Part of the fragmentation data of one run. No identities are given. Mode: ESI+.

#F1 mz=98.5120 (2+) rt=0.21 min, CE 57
62.0625 / 86
76.1418 / 96
114.3154 / 100
133.2691 / 97
155.2505 / 95

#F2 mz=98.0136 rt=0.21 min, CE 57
51.7939 / 72
65.5582 / 80
65.9685 / 100
76.4198 / 85
86.0014 / 96
87.8323 / 81
88.3371 / 92

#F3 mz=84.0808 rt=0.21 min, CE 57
59.0355 / 100

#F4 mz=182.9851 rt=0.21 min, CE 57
54.0050 / 69
60.9468 / 67
85.2587 / 92
89.3487 / 100
98.3633 / 76
106.1365 / 79
132.7373 / 93

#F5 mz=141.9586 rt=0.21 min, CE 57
53.4620 / 79
62.7544 / 70
88.4542 / 69
100.4924 / 100
105.3643 / 85

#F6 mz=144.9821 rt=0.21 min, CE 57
56.2899 / 97
61.4031 / 86
83.6565 / 100

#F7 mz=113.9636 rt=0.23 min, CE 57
62.2309 / 73
84.1942 / 70
90.7814 / 88
94.9007 / 85
95.3554 / 100

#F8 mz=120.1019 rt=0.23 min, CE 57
57.7919 / 73
63.3438 / 72
74.5739 / 69
111.0437 / 87
118.4282 / 100

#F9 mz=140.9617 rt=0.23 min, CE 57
52.5906 / 94
52.9750 / 84
61.8289 / 80
69.0251 / 100
81.1626 / 79
87.2923 / 99
103.7599 / 95
122.5949 / 91
134.5509 / 87

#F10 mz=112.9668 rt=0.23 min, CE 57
50.7612 / 99
61.3939 / 96
92.9217 / 89
99.9654 / 99
100.3437 / 100

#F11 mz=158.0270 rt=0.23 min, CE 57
51.1130 / 70
54.5310 / 74
77.3655 / 73
101.1913 / 85
114.3701 / 81
119.7674 / 72
130.3241 / 73
131.5940 / 76
133.8485 / 100

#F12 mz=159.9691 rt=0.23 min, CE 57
51.9764 / 88
65.7603 / 83
72.4208 / 78
72.4948 / 85
88.4315 / 100
106.9048 / 74

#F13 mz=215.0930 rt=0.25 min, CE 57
55.4213 / 85
97.8060 / 100
151.0439 / 90
159.5345 / 87
160.3561 / 83

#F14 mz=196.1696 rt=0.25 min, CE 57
68.3731 / 89
100.9942 / 100
124.3808 / 93
154.5666 / 91

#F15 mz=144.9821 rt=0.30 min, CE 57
58.3120 / 81
68.3008 / 100
87.7068 / 99
92.8975 / 90
129.6700 / 83

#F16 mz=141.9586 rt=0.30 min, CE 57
57.0407 / 91
63.5876 / 100

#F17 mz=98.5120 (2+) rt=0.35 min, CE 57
59.3734 / 100
63.4943 / 99

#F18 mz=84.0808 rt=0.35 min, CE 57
54.4478 / 94
60.5319 / 83
62.6250 / 90
62.8594 / 82
63.8010 / 83
78.8191 / 100
81.0704 / 96

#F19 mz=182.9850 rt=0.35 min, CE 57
50.0180 / 100
56.3440 / 94
66.5871 / 94
94.9933 / 100
96.2646 / 97

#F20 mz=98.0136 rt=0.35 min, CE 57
58.2237 / 79
59.3579 / 85
62.0545 / 86
68.6523 / 100

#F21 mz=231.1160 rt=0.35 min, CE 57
53.3110 / 98
56.9923 / 100
73.1828 / 90
75.4015 / 85
88.8584 / 93
108.1282 / 99
118.4190 / 96

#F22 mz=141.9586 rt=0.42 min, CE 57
80.5318 / 80
111.4519 / 94
117.5745 / 100

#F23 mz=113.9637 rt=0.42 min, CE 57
51.7846 / 98
53.5133 / 100

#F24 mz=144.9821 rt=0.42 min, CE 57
66.4268 / 86
101.4960 / 100

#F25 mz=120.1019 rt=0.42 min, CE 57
50.5752 / 97
50.7658 / 100
53.6282 / 81
54.4695 / 85

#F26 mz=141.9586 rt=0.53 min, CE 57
56.8435 / 78
58.7599 / 61
60.0579 / 61
126.5105 / 100
134.7332 / 86

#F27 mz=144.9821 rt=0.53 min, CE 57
50.9413 / 96
61.2221 / 72
93.1536 / 100
127.2961 / 88

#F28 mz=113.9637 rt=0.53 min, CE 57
52.0299 / 93
67.1101 / 83
71.6541 / 78
74.7991 / 92
86.6819 / 100
111.4661 / 83

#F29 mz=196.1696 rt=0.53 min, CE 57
196.1696 / 100
196.2126 / 1

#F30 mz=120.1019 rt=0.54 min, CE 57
52.1362 / 89
54.2203 / 100
56.1423 / 86
83.9782 / 94
103.7738 / 79
116.7990 / 89

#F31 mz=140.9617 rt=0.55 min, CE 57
60.4312 / 73
64.5201 / 72
65.6208 / 74
124.6724 / 100

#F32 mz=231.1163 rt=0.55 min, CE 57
50.0325 / 83
115.0595 / 90
162.9377 / 100
183.1050 / 86

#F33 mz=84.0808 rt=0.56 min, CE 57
56.7205 / 100
81.5795 / 98

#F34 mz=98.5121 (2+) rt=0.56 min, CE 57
96.2057 / 87
123.0653 / 100
126.9322 / 87
176.8944 / 84

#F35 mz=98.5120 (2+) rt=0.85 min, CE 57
106.2089 / 100

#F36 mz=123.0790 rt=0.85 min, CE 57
70.4687 / 91
78.5404 / 92
111.3605 / 100

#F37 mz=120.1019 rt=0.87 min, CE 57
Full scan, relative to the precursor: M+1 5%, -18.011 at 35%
119.5718 / 100

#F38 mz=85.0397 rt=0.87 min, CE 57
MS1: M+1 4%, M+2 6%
56.4241 / 92
74.9755 / 100

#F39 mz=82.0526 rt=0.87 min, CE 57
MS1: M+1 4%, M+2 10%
52.1467 / 100
63.7053 / 98

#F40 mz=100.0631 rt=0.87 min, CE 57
64.2011 / 92
75.4872 / 90
77.4828 / 100

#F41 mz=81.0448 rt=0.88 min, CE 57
63.2323 / 87
64.5650 / 100
71.9834 / 97

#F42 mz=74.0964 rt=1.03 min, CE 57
63.3297 / 100

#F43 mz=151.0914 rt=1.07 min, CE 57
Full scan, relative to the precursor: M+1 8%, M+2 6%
67.0544 / 3
81.0699 / 3
95.0794 / 29
96.0857 / 21
109.1011 / 2
121.0824 / 4
122.0887 / 10
123.0965 / 100
151.0914 / 43

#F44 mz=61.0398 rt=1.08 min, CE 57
60.1164 / 2
61.0398 / 100

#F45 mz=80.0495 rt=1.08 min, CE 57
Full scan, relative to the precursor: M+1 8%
53.0388 / 4
80.0494 / 100

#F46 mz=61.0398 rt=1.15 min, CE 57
53.7641 / 1
61.0398 / 100

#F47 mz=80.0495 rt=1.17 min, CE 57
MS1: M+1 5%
53.0389 / 3
80.0495 / 100

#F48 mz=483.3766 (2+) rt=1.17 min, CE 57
70.0195 / 5
71.0855 / 26
73.0286 / 22
85.1013 / 10
87.0443 / 8
89.0597 / 100
128.5686 / 4
133.0860 / 48
139.8994 / 5
155.0991 / 6
177.1123 / 27
199.1256 / 11
221.1383 / 20
243.1533 / 8
283.1764 / 6
340.2086 / 26
340.7113 / 7
356.0338 / 5
503.3023 / 8
547.3293 / 7
635.3814 / 5

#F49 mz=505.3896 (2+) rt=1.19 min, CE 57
71.0856 / 19
73.0284 / 19
73.0648 / 6
80.0544 / 5
83.0855 / 6
85.1011 / 16
87.0441 / 10
89.0597 / 100
97.1011 / 6
117.0910 / 7
133.0859 / 60
155.0989 / 8
177.1122 / 46
199.1253 / 23
221.1383 / 29
243.1522 / 5
265.1648 / 8
362.2214 / 18
503.3069 / 10
547.3293 / 9
591.3549 / 7
608.3802 / 5

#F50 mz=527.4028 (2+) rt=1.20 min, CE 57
73.0285 / 18
73.0647 / 6
85.1010 / 15
87.0442 / 10
89.0597 / 100
97.1007 / 5
117.0909 / 7
133.0860 / 54
155.0995 / 10
177.1123 / 34
199.1256 / 15
221.1380 / 20
243.1510 / 10
265.1638 / 5
341.3422 / 7
353.2168 / 4
384.2356 / 15
503.3059 / 5
547.3293 / 5
591.3585 / 7
635.3821 / 5
652.4117 / 5

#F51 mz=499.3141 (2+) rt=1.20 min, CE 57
79.0543 / 8
87.0442 / 3
89.0598 / 10
91.0544 / 3
95.0493 / 5
103.0542 / 6
105.0699 / 100
106.0733 / 2
121.0649 / 4
133.0862 / 5
147.0803 / 3
177.1117 / 3
859.5014 / 2
876.5317 / 9

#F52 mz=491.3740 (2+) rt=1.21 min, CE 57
71.0855 / 23
73.0284 / 19
73.0646 / 6
85.1011 / 16
87.0442 / 12
89.0598 / 100
103.0542 / 7
105.0701 / 39
106.0735 / 9
117.0912 / 6
120.8697 / 6
133.0858 / 67
147.8343 / 5
177.1120 / 35
199.1251 / 26
221.1386 / 28
229.6507 / 6
243.1486 / 7
265.1629 / 8
362.2228 / 27
591.3627 / 9
826.5388 / 7

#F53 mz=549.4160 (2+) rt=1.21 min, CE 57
80.0547 / 5
85.1013 / 14
87.0441 / 14
89.0598 / 100
97.1012 / 4
117.0912 / 7
133.0859 / 50
177.1122 / 30
199.1256 / 12
217.0171 / 10
221.1388 / 26
243.1517 / 9
265.1652 / 4
302.6548 / 3
341.3411 / 5
353.2172 / 3
406.2507 / 10
547.3316 / 4
591.3588 / 7
652.4150 / 3
740.4709 / 4
904.6891 / 4

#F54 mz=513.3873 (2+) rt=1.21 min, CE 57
71.0857 / 20
73.0284 / 20
73.0648 / 7
80.0544 / 4
85.1012 / 15
87.0442 / 15
89.0598 / 100
97.1013 / 6
105.0698 / 19
106.0729 / 4
117.0909 / 6
133.0860 / 51
155.0988 / 5
177.1123 / 29
199.1254 / 11
221.1387 / 17
243.1514 / 8
384.2349 / 11
503.3042 / 4
547.3324 / 4
591.3519 / 6
679.4041 / 4

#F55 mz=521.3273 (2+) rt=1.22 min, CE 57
79.0543 / 8
87.0439 / 2
89.0598 / 11
91.0542 / 3
95.0491 / 6
103.0544 / 8
105.0699 / 100
106.0735 / 2
121.0649 / 4
133.0861 / 7
147.0806 / 3
177.1118 / 5
225.1276 / 3
903.5344 / 3
920.5588 / 13

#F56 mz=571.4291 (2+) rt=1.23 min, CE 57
83.0856 / 4
85.1013 / 13
87.0442 / 14
89.0597 / 100
97.1014 / 5
102.0677 / 4
117.0912 / 8
131.0705 / 4
133.0859 / 64
146.0936 / 4
177.1122 / 37
199.1248 / 14
221.1382 / 23
243.1515 / 11
251.6661 / 5
265.1649 / 7
341.3416 / 4
353.2191 / 4
385.3687 / 4
428.2622 / 6
608.3823 / 4
904.6915 / 5

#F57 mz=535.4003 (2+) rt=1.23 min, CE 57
80.0544 / 4
83.0855 / 4
85.1012 / 19
87.0441 / 10
89.0598 / 100
105.0700 / 18
117.0912 / 10
133.0859 / 64
155.0990 / 9
177.1123 / 40
199.1258 / 17
221.1384 / 27
243.1519 / 10
265.1647 / 9
309.1902 / 4
313.3104 / 7
353.2173 / 6
406.2480 / 9
591.3575 / 5
696.4355 / 4
723.4353 / 4
740.4627 / 5

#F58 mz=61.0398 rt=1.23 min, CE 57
61.0398 / 100

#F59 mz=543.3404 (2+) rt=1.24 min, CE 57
79.0543 / 10
87.0442 / 2
89.0597 / 10
91.0543 / 3
95.0492 / 5
103.0544 / 8
105.0699 / 100
106.0732 / 2
121.0648 / 3
133.0860 / 7
147.0807 / 3
177.1123 / 3
225.1280 / 3
964.5806 / 11

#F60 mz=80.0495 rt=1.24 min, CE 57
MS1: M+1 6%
53.0388 / 4
80.0495 / 100

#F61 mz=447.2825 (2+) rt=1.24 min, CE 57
73.0285 / 2
79.0543 / 6
87.0441 / 4
89.0598 / 19
91.0543 / 8
93.0697 / 4
95.0492 / 5
103.0544 / 7
105.0449 / 3
105.0699 / 100
106.0733 / 3
121.0648 / 19
133.0861 / 13
147.0807 / 4
165.0908 / 4
177.1126 / 5
199.1254 / 2
216.7953 / 6
221.1371 / 3
269.1533 / 2
755.4379 / 5
772.4652 / 12

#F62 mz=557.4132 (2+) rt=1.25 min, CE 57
85.1012 / 16
87.0443 / 14
89.0598 / 100
97.1012 / 4
103.8882 / 3
105.0698 / 12
117.0914 / 7
133.0860 / 53
177.1120 / 39
182.3770 / 4
199.1255 / 13
221.1383 / 22
243.1516 / 9
251.6651 / 5
313.3109 / 6
357.3388 / 3
360.8182 / 3
428.2607 / 7
635.3771 / 4
679.4183 / 5
708.4896 / 4
920.6909 / 4

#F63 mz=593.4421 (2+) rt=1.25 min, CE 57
85.1012 / 9
87.0439 / 13
87.9970 / 6
89.0598 / 100
90.5037 / 7
109.8573 / 6
117.0914 / 9
133.0859 / 72
161.1175 / 6
177.1124 / 39
197.7616 / 6
199.1255 / 16
203.3569 / 6
217.0642 / 22
221.1383 / 27
243.1508 / 12
302.6463 / 9
310.3093 / 11
450.2720 / 9

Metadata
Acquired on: Thermo Q Exactive HF hybrid Orbitrap
Run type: blank
Study: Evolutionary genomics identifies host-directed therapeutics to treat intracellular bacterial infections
